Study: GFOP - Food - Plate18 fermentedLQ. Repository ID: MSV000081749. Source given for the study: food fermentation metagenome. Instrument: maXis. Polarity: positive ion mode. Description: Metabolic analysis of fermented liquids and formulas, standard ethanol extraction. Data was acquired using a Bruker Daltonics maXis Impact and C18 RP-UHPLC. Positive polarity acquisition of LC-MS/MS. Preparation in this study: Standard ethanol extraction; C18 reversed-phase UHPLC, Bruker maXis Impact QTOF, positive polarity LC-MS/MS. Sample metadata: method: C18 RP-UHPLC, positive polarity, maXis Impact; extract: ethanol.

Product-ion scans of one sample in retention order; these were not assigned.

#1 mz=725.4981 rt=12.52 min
723.9947 100
709.7354 21
709.9859 18
709.4869 17
710.2365 12
725.4971 12
496.3298 7
710.4869 6
641.4356 6
583.3967 6
685.4352 5
438.2867 5
409.2664 5
612.9175 5
467.3083 4
554.3688 4
525.3481 4
525.8528 4
699.4802 3
467.8100 3
670.4515 3
612.4147 3
380.2437 3
389.2535 3
415.9418 3
496.8299 3
583.8892 3
670.9608 3
686.4395 3
554.8713 2
613.4179 2
641.9373 2
474.3118 2
699.9775 2

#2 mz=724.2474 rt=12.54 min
724.2468 100
709.7372 17
709.9864 14
710.2352 9
709.4848 8
583.3932 5
525.3519 5
467.3102 4
554.3715 4
438.2890 4
685.4341 4
496.3296 4
583.8926 4
409.2699 3
670.4534 3
525.8565 3
467.8096 3
641.4420 3
554.8704 3
612.9127 2
380.2509 2
415.9373 2
612.4153 2
473.9830 2
435.2876 2
686.4409 2
641.9360 2
584.4019 2
699.4708 2
496.8292 2
710.4877 2
710.7390 2
389.2506 2
699.9809 2
186.1201 2
351.2211 2

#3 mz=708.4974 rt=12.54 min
554.3741 100
467.3075 91
409.2656 91
438.2862 90
525.3524 88
496.3299 84
583.3907 81
612.4129 70
670.4542 68
583.8962 67
380.2450 61
525.8524 54
641.4348 54
554.8734 46
438.7924 44
612.9114 44
389.2495 41
467.8085 40
670.9565 40
679.4560 39
699.9753 39
621.4155 39
496.8322 37
699.4709 36
584.3967 35
435.2858 34
447.2937 33
474.3152 31
473.9796 31
409.7686 30
313.2000 30
371.2425 30
641.9348 29

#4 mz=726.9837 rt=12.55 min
724.2468 100
724.4966 93
723.9960 68
724.7474 56
724.9990 30
709.7374 14
709.9870 13
725.2482 12
709.4832 9
710.2357 7
685.4321 3
724.1355 3
710.4838 3
725.1488 3
496.8292 2
724.8730 2
496.3299 2
686.4400 2
710.7360 2
724.6545 2
554.3776 2
583.3931 1
723.8785 1
584.3991 1
612.9207 1
454.9709 1
525.8564 1
583.8958 1
723.5123 1
409.2664 1
710.9862 1
723.4514 1

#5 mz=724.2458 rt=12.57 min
724.2457 100
709.7349 14
709.4863 9
709.9858 9
710.2355 6
438.2885 4
710.4886 4
583.3923 4
554.3702 4
525.3509 4
496.3305 4
409.2660 4
380.2470 3
467.3064 3
612.4133 3
670.4586 3
525.8488 3
641.4364 3
583.8922 3
685.4366 3
438.7889 2
496.8321 2
409.7688 2
467.8126 2
447.2891 2
641.9365 2
612.9146 2
435.2901 2
505.3370 2
584.3923 2
389.2472 2
415.9380 2
474.3163 2
554.8704 2
670.9524 2
699.4774 1

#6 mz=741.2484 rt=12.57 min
724.2481 100
724.4984 80
723.9952 45
724.7506 38
709.9815 26
709.7344 23
724.9915 20
709.4826 16
710.2401 16
738.5078 15
738.7524 14
739.0040 14
739.2767 7
435.2911 6
158.9628 5
729.1560 5

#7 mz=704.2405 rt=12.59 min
554.3718 100
525.3514 97
496.3331 95
467.3101 92
409.2680 89
583.3911 84
612.4132 80
438.2868 75
380.2467 67
641.4351 58
583.8940 56
313.2002 54
525.8511 54
415.9382 54
389.2502 52
554.8745 50
117.0915 49
493.3250 49
670.4542 49
641.9344 48
438.7903 48
454.9685 45
409.7713 44
505.3385 44
474.3172 44
447.2973 43
435.2868 41
351.2218 40
670.9604 40
473.9803 38
679.4621 37
699.4764 35
487.3255 34
380.7483 33
496.8307 31
612.9206 31

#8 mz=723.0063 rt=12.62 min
709.7388 100
525.3515 86
438.2891 85
709.9868 81
496.3291 77
409.2659 77
554.3723 70
709.4869 67
467.3087 66
583.3898 56
612.4128 54
710.2368 48
525.8546 41
670.4546 40
685.4350 39
583.8939 37
554.8715 36
641.4363 36
612.9132 36
415.9385 33
438.7892 33
454.9682 32
473.9796 31
496.8324 31
435.2886 31
467.8098 30
380.2420 30
447.2916 28
493.6605 26
670.9644 26
186.1217 25
555.3757 25
679.4631 24
699.9747 23
642.4424 23
493.3323 23

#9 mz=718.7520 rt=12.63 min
438.2891 100
467.3093 71
525.3490 70
409.2674 63
554.3720 56
612.4099 56
380.2467 55
670.4562 50
435.2868 48
496.3317 46
641.4372 43
583.3954 43
493.3315 42
467.8119 40
396.9270 36
447.2894 35
525.8567 34
554.8740 34
512.6769 31
496.8286 30
186.1262 30
377.2484 29
389.2484 28
679.4673 27
415.9398 25
322.2047 25
505.3356 25
438.7938 24
351.7303 24
583.8961 24
699.9795 23
380.7487 23
699.4788 23
474.3143 23
409.7639 22
117.0897 21

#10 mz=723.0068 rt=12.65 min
709.9882 100
709.7354 89
467.3113 82
709.4821 77
554.3707 73
438.2861 71
496.3278 69
525.3502 66
583.8902 64
583.3931 60
380.2470 59
409.2630 58
612.4160 57
641.4324 53
710.2389 53
554.8761 51
467.8060 45
685.4380 45
710.4901 42
438.7913 40
641.9364 39
612.9086 37
447.2922 35
474.3165 34
525.8510 34
679.4585 34
699.4809 33
416.2746 33
670.4543 32
313.1973 30
699.9760 30
186.1247 29
473.9862 29
505.3318 29

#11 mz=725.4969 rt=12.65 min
723.9946 100
709.7346 15
709.4852 10
725.4987 8
709.9857 8
710.2361 7
496.3279 6
525.3530 5
467.3089 5
612.4141 4
554.3719 4
583.8924 4
438.2869 4
641.4291 3
554.8710 3
710.4864 3
612.9139 3
409.2672 3
415.9374 3
467.8101 3
699.4763 3
583.3915 3
670.4558 3
723.9016 3
525.8538 3
685.4351 2
670.9597 2
380.2442 2
473.9810 2
438.7908 2
699.9844 2
496.8310 2
723.7574 2
389.2485 2
641.9322 2
512.6717 2

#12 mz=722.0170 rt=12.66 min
438.2880 100
409.2681 95
525.3516 94
554.3720 90
496.3303 89
709.7361 87
583.3923 76
612.4147 72
467.3064 70
438.7908 64
454.9662 64
435.2870 63
641.4333 62
709.4883 62
670.4550 62
380.2471 60
709.9796 59
641.9351 55
583.8956 52
554.8735 52
525.8503 50
473.9807 47
612.9161 45
377.2454 44
670.9637 44
496.8286 43
467.8092 41
551.7066 41
389.2507 40
380.7466 37
409.7714 36
175.1329 36
447.2972 36
186.1236 35
505.3344 34
685.4302 33
